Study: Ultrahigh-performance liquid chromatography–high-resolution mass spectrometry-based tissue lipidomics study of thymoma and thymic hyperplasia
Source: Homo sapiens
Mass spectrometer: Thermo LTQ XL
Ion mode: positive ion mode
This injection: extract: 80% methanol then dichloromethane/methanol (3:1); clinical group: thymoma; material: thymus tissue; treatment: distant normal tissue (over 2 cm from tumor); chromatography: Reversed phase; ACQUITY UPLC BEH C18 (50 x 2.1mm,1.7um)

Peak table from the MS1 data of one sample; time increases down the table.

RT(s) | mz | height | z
331 | 836.620 | 3.5e3 | -
331 | 157.133 | 3.1e3 | -
332 | 384.346 | 5.3e4 | 1
332 | 338.341 | 1.5e4 | -
332 | 1010.747 | 9.1e3 | 1
332 | 1036.762 | 5.3e3 | 1
332 | 788.520 | 4.4e3 | 1
332 | 894.663 | 4.1e3 | 1
332 | 826.637 | 4.1e3 | -
332 | 774.561 | 4.0e3 | -
332 | 991.723 | 3.6e3 | -
332 | 982.715 | 3.4e3 | -
332 | 759.220 | 3.3e3 | -
333 | 494.564 | 5.1e4 | 1
333 | 311.013 | 4.5e4 | -
333 | 677.557 | 2.5e4 | 1
333 | 221.060 | 1.7e4 | -
333 | 976.741 | 1.2e4 | 1
333 | 794.611 | 7.6e3 | -
333 | 966.721 | 7.4e3 | 1
333 | 838.637 | 7.3e3 | 1
333 | 378.999 | 4.4e3 | -
333 | 224.956 | 4.4e3 | -
333 | 876.652 | 4.2e3 | 1
333 | 1076.757 | 4.1e3 | -
333 | 384.934 | 3.9e3 | -
333 | 984.731 | 3.7e3 | 1
333 | 272.221 | 3.6e3 | -
334 | 1008.731 | 7.3e3 | 1
334 | 267.982 | 6.8e3 | -
334 | 502.314 | 6.0e3 | -
334 | 950.726 | 5.7e3 | 1
334 | 974.726 | 4.9e3 | 1
334 | 122.080 | 4.5e3 | -
334 | 850.637 | 4.0e3 | 1
334 | 1034.747 | 3.8e3 | -
334 | 948.710 | 3.6e3 | -
334 | 1000.724 | 3.3e3 | -
335 | 584.559 | 3.2e4 | 1
335 | 992.736 | 2.3e4 | 1
